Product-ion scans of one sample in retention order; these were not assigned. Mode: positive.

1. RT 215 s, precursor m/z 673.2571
1) 186.048 695
2) 203.053 10000
3) 204.054 631
4) 213.102 671
5) 229.158 1134
6) 449.197 4982
7) 493.182 4512
8) 494.189 1973
9) 511.190 990
10) 629.258 3363

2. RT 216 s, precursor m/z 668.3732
1) 70.064 969
2) 203.052 4736
3) 212.102 4314
4) 229.154 10000
5) 440.247 2905
6) 441.256 1046
7) 493.185 1434
8) 511.192 1154
9) 622.029 2026
10) 629.247 1224

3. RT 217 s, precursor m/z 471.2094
1) 81.033 1862
2) 95.011 1422
3) 105.071 2161
4) 133.062 1384
5) 161.060 10000
6) 162.063 1852
7) 201.132 1422
8) 205.049 1927
9) 425.194 3472
10) 426.197 1571

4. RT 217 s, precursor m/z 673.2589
1) 203.053 10000
2) 204.055 858
3) 415.168 1602
4) 449.191 2375
5) 450.194 1527
6) 493.186 3158
7) 494.179 1264
8) 511.195 2064
9) 629.260 3337
10) 630.255 1188

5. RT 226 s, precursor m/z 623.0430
1) 331.955 1041
2) 393.972 1527
3) 413.978 1616
4) 415.972 1254
5) 455.989 2072
6) 475.994 2130
7) 477.989 4284
8) 540.005 10000
9) 541.007 1018
10) 558.019 3390

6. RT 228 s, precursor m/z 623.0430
1) 331.953 1106
2) 393.972 1640
3) 413.979 1214
4) 415.973 1173
5) 455.986 1865
6) 475.993 2123
7) 477.990 3985
8) 540.006 10000
9) 541.011 1293
10) 558.017 3486

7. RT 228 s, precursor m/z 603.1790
1) 295.057 2945
2) 331.096 10000
3) 390.919 2403
4) 483.107 4533

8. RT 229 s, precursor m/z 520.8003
1) 133.084 10000
2) 293.172 4572
3) 393.209 5969

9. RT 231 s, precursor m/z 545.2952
1) 97.062 2070
2) 111.044 2554
3) 133.084 5404
4) 134.087 1802
5) 140.070 1989
6) 217.105 2635
7) 496.262 1882
8) 542.278 10000
9) 542.783 3119
10) 543.283 2365

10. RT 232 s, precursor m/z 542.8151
1) 133.085 8650
2) 177.111 10000
3) 243.125 7705
4) 265.142 8380
5) 313.159 8650
6) 437.240 8380

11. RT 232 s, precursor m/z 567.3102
1) 133.087 3990
2) 155.068 2338
3) 178.113 2862
4) 211.113 2862
5) 287.149 3427
6) 339.166 6210
7) 349.077 2902
8) 393.210 3105
9) 476.934 2420
10) 564.293 10000

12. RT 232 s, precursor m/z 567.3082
1) 89.060 9806
2) 113.060 2769
3) 133.085 5000
4) 177.108 3192
5) 305.153 3498
6) 339.166 6343
7) 393.207 2923
8) 564.284 10000
9) 564.794 6808
10) 565.291 5268

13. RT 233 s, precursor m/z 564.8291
1) 89.059 6453
2) 133.084 7684
3) 271.060 10000
4) 284.153 2955

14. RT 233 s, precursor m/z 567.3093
1) 89.058 1732
2) 133.087 1859
3) 211.144 631
4) 271.060 10000
5) 272.065 1458
6) 350.867 665
7) 477.238 640
8) 564.292 2636
9) 564.796 1186
10) 565.288 1382

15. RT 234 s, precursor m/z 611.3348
1) 129.059 864
2) 133.083 1339
3) 281.063 666
4) 303.086 10000
5) 304.091 2654
6) 349.187 666
7) 369.098 697
8) 465.145 999
9) 608.322 721
10) 608.820 1252

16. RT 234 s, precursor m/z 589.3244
1) 89.059 8402
2) 133.085 10000
3) 155.070 2671
4) 177.111 9092
5) 199.096 4396
6) 261.136 2931
7) 398.934 3663
8) 558.024 2629
9) 586.810 5557
10) 587.303 2714

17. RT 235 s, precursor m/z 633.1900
1) 153.016 2384
2) 177.053 1282
3) 303.085 6413
4) 304.089 1030
5) 325.066 1642
6) 331.098 10000
7) 332.105 1260
8) 483.110 3298
9) 484.119 1109
10) 487.119 1332

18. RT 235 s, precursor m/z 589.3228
1) 89.059 2568
2) 133.085 4938
3) 243.116 2065
4) 261.129 2267
5) 331.177 1839
6) 586.047 1511
7) 586.183 2065
8) 586.305 10000
9) 586.814 3930
10) 587.309 2645

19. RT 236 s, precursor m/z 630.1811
1) 129.054 2380
2) 303.086 10000
3) 304.086 1565
4) 325.068 1331
5) 331.098 1228
6) 345.098 815
7) 449.146 909
8) 465.132 862
9) 476.113 3562
10) 477.127 1912

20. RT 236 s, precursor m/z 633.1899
1) 89.060 1072
2) 303.083 3731
3) 304.085 1398
4) 325.069 3679
5) 331.099 10000
6) 332.108 1766
7) 483.114 4246
8) 484.112 3048
9) 630.830 1209
10) 631.325 1136

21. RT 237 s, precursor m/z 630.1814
1) 129.052 2423
2) 133.085 3130
3) 221.138 2271
4) 283.168 2822
5) 303.086 10000
6) 413.125 2056
7) 465.139 2117
8) 476.123 3772
9) 525.283 2393
10) 627.343 2976

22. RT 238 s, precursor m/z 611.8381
1) 85.028 790
2) 89.059 533
3) 129.054 1054
4) 195.027 492
5) 263.055 522
6) 303.085 10000
7) 304.089 1879
8) 413.122 532
9) 431.133 461
10) 465.138 573

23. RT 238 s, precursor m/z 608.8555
1) 89.058 743
2) 129.054 1377
3) 133.085 1324
4) 147.064 908
5) 303.085 10000
6) 304.088 1174
7) 345.099 693
8) 369.099 806
9) 413.122 848
10) 465.135 750

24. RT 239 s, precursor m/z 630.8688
1) 89.059 7470
2) 133.086 10000
3) 173.078 2936
4) 175.095 2787
5) 283.169 2268
6) 303.087 2601
7) 325.069 2341
8) 463.254 2899
9) 525.283 2341
10) 622.341 2527

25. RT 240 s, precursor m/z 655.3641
1) 87.043 2772
2) 89.059 3879
3) 133.085 10000
4) 177.110 2772
5) 199.094 2306
6) 360.189 4056
7) 419.240 2328
8) 652.346 8512
9) 652.846 4412
10) 653.354 5186

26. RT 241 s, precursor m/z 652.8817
1) 89.060 5882
2) 133.086 10000
3) 173.080 2092
4) 177.111 2876
5) 283.178 2287
6) 287.147 3301
7) 327.135 2190
8) 360.191 3301
9) 437.233 2876
10) 564.336 2190

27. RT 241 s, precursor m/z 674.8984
1) 87.043 3042
2) 89.059 6582
3) 133.085 10000
4) 177.110 6294
5) 239.147 3584
6) 327.210 2708

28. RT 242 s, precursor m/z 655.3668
1) 87.042 4040
2) 89.059 4724
3) 133.085 10000
4) 177.110 3731
5) 219.120 3116
6) 221.137 4313
7) 327.198 3320
8) 375.196 4074
9) 652.343 5000
10) 652.837 7738

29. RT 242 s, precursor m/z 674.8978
1) 89.059 4438
2) 133.086 10000
3) 155.067 3688
4) 177.113 5185
5) 220.131 3155
6) 261.137 5882
7) 309.186 3529
8) 526.308 3048
9) 666.393 4278
10) 666.878 7326

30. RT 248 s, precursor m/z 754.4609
1) 89.059 1235
2) 133.086 626
3) 263.136 968
4) 296.196 2053
5) 360.192 10000
6) 361.194 1185
7) 395.268 2262
8) 644.000 726
9) 721.383 601
10) 754.453 2321

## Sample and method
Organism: Homo sapiens
Mass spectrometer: maXis
Clinical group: Crohn's disease
Material: feces
Dataset: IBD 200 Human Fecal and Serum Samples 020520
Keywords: human, fecal, IBD
